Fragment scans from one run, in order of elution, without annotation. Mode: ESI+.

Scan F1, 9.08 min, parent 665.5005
minor, up to 5%: [663.4587; 381.1947; 500.4813; 282.2682]
intermediate, 5 to 30%: [538.5161; 129.9752; 539.5229; 300.2784; 542.4808; 560.4888; 137.0321; 607.4128]
dominant, over 30%: [665.5015; 558.4848; 147.9882; 540.4725; 559.4857; 541.4758]

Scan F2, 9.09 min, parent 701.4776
minor, up to 5%: [233.0993; 523.4671; 262.2374; 184.8694; 285.2319; 313.2657; 355.1775]
intermediate, 5 to 30%: [698.4643; 449.2593; 699.4698; 377.2067; 451.2774; 629.4114; 699.5543; 123.0900; 123.0145; 184.0517]
dominant, over 30%: [701.4758]

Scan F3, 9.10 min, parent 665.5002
minor, up to 5%: [542.4841; 166.0032; 282.2670; 607.4163; 148.9910]
intermediate, 5 to 30%: [129.9751; 300.2781; 560.4882; 381.1958; 539.5228; 101.9413]
dominant, over 30%: [558.4833; 147.9881; 665.5004; 540.4725; 559.4872; 541.4749; 538.5163]

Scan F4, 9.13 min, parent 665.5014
minor, up to 5%: [137.0332; 148.9918; 500.4847]
intermediate, 5 to 30%: [129.9763; 539.5231; 300.2782; 397.1898; 542.4827; 352.3137; 282.2669; 560.4934]
dominant, over 30%: [558.4839; 540.4738; 147.9885; 665.4999; 559.4888; 538.5162; 541.4772]

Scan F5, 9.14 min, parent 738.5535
intermediate, 5 to 30%: [559.4882; 522.4648; 278.2349; 735.4910; 376.3112; 261.2261; 720.5438; 394.3248; 510.4640; 679.4658; 736.5100]
dominant, over 30%: [260.2227; 280.2511; 558.4863; 361.2646; 540.4709; 184.0514; 243.1964]

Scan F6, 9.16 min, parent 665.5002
minor, up to 5%: [341.0072]
intermediate, 5 to 30%: [129.9749; 539.5187; 352.3097; 300.2788; 359.0182; 542.4808; 560.4890; 282.2683; 663.4522; 381.1986]
dominant, over 30%: [665.4995; 558.4846; 540.4725; 147.9885; 541.4772; 559.4882; 538.5187]

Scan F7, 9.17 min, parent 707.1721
minor, up to 5%: [703.4943; 284.7993; 451.2814; 149.1082; 301.0595; 360.0222]
intermediate, 5 to 30%: [646.5450; 184.0524; 392.3019; 705.4995; 361.2648; 704.4927; 705.5783; 704.5804; 357.0583; 647.5464; 454.2952]
dominant, over 30%: [707.1673]

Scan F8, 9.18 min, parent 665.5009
minor, up to 5%: [663.4527; 280.2512; 381.1927; 350.3729]
intermediate, 5 to 30%: [129.9757; 539.5192; 300.2753; 542.4858; 607.4057; 560.4932; 148.9923]
dominant, over 30%: [665.4993; 558.4836; 147.9881; 540.4714; 541.4803; 538.5176; 559.4901]

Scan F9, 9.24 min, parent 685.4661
minor, up to 5%: [682.5986; 626.4470; 430.2220; 250.2363; 329.1999; 387.2055; 683.6037; 213.1088; 297.1730; 371.2019; 388.2099; 84.9944; 137.0687]
intermediate, 5 to 30%: [369.1955; 429.2190; 625.4429; 370.1991]
dominant, over 30%: [685.4664]

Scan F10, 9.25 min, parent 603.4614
intermediate, 5 to 30%: [171.0931; 298.1756; 330.2047; 245.1386; 229.1066; 223.0951; 603.4552; 185.0740; 251.1654]
dominant, over 30%: [329.1995; 213.1096; 197.0763; 297.1718; 279.1605; 169.0788; 195.0972; 311.1874; 253.1442]

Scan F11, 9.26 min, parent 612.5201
minor, up to 5%: [311.1874; 144.0759; 177.1404; 609.4266; 239.2194; 257.2336; 295.1786]
intermediate, 5 to 30%: [297.1941; 356.1827; 84.9938; 337.1672; 195.1535; 610.5027; 298.1972; 95.0547; 357.1920]
dominant, over 30%: [612.5193; 355.1790]

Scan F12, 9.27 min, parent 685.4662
minor, up to 5%: [683.6021; 370.1980; 430.2237; 626.4487; 387.2086; 297.1731; 329.2024; 84.9943; 279.1603; 343.1730; 339.2424; 388.2140; 213.1098]
intermediate, 5 to 30%: [369.1951; 429.2186; 625.4459; 682.5974]
dominant, over 30%: [685.4666]

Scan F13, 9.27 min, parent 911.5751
minor, up to 5%: [104.0755; 851.5557; 655.3281; 518.3427; 660.3644; 749.5209; 852.5569; 536.3568; 184.0527; 515.2601; 207.9759; 519.3486; 132.0748; 510.3910; 687.4755; 611.4314]
intermediate, 5 to 30%: [659.3627]
dominant, over 30%: [911.5757]

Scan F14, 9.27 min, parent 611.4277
minor, up to 5%: [177.1403; 593.4136; 239.2212; 357.1888; 144.0758; 609.3381; 608.6735; 257.2312; 609.4207; 298.1942]
intermediate, 5 to 30%: [356.1832; 297.1924; 84.9941; 337.1685; 311.1862; 195.1531]
dominant, over 30%: [355.1783; 611.4272]

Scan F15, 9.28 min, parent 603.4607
intermediate, 5 to 30%: [195.0963; 493.2772; 231.1190; 347.2119; 601.4448; 601.4765; 187.0891; 253.1443; 269.1736; 315.1790; 280.1650; 214.1149]
dominant, over 30%: [329.2004; 197.0758; 297.1743; 213.1082; 279.1616; 311.1867]

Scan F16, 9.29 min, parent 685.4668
minor, up to 5%: [370.2003; 682.5963; 387.2077; 430.2242; 626.4506; 683.6014; 329.2018; 213.1071; 297.1744; 350.3003; 388.2093; 343.1800; 330.2040; 137.0689]
intermediate, 5 to 30%: [369.1956; 429.2194; 625.4456]
dominant, over 30%: [685.4665]

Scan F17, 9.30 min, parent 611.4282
minor, up to 5%: [195.1552; 357.1893; 144.0754; 359.2155; 95.0516; 298.1945]
intermediate, 5 to 30%: [356.1828; 297.1945; 337.1656; 84.9936; 177.1413; 609.4272; 257.2315; 593.4160; 311.1854; 608.6741]
dominant, over 30%: [355.1793; 611.4265]

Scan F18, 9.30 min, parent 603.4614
intermediate, 5 to 30%: [330.2037; 433.2495; 600.4684; 169.0791; 315.1850; 171.0940; 145.0753]
dominant, over 30%: [329.2006; 225.0596; 493.2743; 279.1595; 545.3798; 601.4722; 297.1704; 197.0749; 213.1068; 311.1902; 603.4554]

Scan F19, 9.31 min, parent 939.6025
minor, up to 5%: [774.5538; 518.4883; 520.5073; 341.2917; 937.5803; 775.5556; 879.5851; 683.5829; 645.2209; 528.2978; 472.2375; 355.1765; 611.4336; 267.2556; 519.4922]
intermediate, 5 to 30%: [681.5829; 682.5827]
dominant, over 30%: [939.6006]

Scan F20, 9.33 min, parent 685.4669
minor, up to 5%: [625.4395; 339.2396; 683.4478; 308.1377; 626.4446; 370.2009]
intermediate, 5 to 30%: [429.2178; 683.6047; 369.1923; 430.2242; 542.4855; 683.5066; 350.2983; 682.4979; 163.9847; 640.4715]
dominant, over 30%: [685.4688; 682.5972]

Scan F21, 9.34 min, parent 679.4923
minor, up to 5%: [84.9943; 542.4860; 373.2241; 449.2668; 577.4202; 640.4679; 184.0518; 558.4830; 453.2910; 676.5479; 676.4656; 339.1827; 137.0339; 97.0703]
intermediate, 5 to 30%: [451.2781; 452.2827; 677.4769]
dominant, over 30%: [679.4919]

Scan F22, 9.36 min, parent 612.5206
minor, up to 5%: [298.1985; 359.2126; 257.2320; 610.4145; 609.4143; 239.2212; 195.1534; 356.2697; 610.5016; 357.1935; 97.0699; 123.0883; 339.1829]
intermediate, 5 to 30%: [297.1939; 84.9946; 355.1778; 177.1410]
dominant, over 30%: [612.5197]

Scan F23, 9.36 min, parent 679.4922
minor, up to 5%: [377.2079; 349.1995; 184.0527; 640.4690; 676.5303; 267.2540; 81.0347]
intermediate, 5 to 30%: [451.2773; 605.4202; 449.2565; 542.4902; 84.9944; 450.2631; 339.2404; 137.0330; 452.2836]
dominant, over 30%: [677.4767; 679.4927]

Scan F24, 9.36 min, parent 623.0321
minor, up to 5%: [353.9436; 329.9470; 367.1821; 395.9616]
intermediate, 5 to 30%: [477.9866; 558.0146; 369.1942; 393.9646; 455.9829; 475.9897; 415.9662; 331.9435; 413.9698; 541.0059; 351.9519; 457.9766]
dominant, over 30%: [623.0327; 540.0037]

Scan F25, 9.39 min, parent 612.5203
minor, up to 5%: [298.1984; 609.4162; 257.2324; 610.5018; 356.1866; 610.3434; 239.2196; 609.6762; 361.2220; 557.4504]
intermediate, 5 to 30%: [297.1934; 84.9939; 355.1777; 195.1553; 357.1974; 144.0763; 177.1425]
dominant, over 30%: [612.5195]

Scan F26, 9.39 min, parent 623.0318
minor, up to 5%: [478.9798; 373.9591; 353.9433]
intermediate, 5 to 30%: [477.9842; 558.0161; 475.9918; 455.9837; 393.9629; 413.9709; 415.9645; 331.9454; 541.0063; 351.9492; 369.1949; 289.9293; 457.9821]
dominant, over 30%: [623.0329; 540.0030]

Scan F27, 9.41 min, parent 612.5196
minor, up to 5%: [257.2321; 609.4179; 610.5064; 298.1966; 357.1926; 144.0762; 609.6702; 135.0890; 95.0547; 356.1853; 609.3340]
intermediate, 5 to 30%: [297.1923; 355.1790; 84.9938; 177.1427; 195.1543; 359.2142]
dominant, over 30%: [612.5198]

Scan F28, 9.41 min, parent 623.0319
minor, up to 5%: [289.9293; 457.9828; 274.9192; 369.1925]
intermediate, 5 to 30%: [558.0140; 455.9811; 475.9902; 393.9632; 413.9703; 541.0075; 415.9666; 331.9435; 351.9536]
dominant, over 30%: [623.0313; 540.0041; 477.9842]

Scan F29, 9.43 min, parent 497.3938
minor, up to 5%: [309.0930; 365.1614; 253.0282; 495.2770; 181.0264; 237.0934; 184.8678; 181.0618; 197.0579; 209.0581; 90.9435; 162.8814; 182.0342; 207.0777; 421.2325; 123.0129; 137.0306]
dominant, over 30%: [497.3922]

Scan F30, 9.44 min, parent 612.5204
minor, up to 5%: [177.1414; 609.4119; 355.1771; 257.2317; 144.0764; 555.4342; 109.0718; 610.4150; 121.0737; 610.3613]
intermediate, 5 to 30%: [297.1939; 84.9949; 299.1856; 195.1554; 360.2151; 298.1973]
dominant, over 30%: [612.5186; 359.2116]

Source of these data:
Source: Sarcophyton glaucum
Mass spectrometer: maXis
This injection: latitude and longitude as deposited: 7.54 N, 134.47 E; setting: West Channel; method: C18 reverse phase, ESI positive, maXis; strain: S. glaucum clade F; material: soft coral crude extract; extract: dichloromethane-methanol (1:1)
Data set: Sarcophyton coral samples from Palau
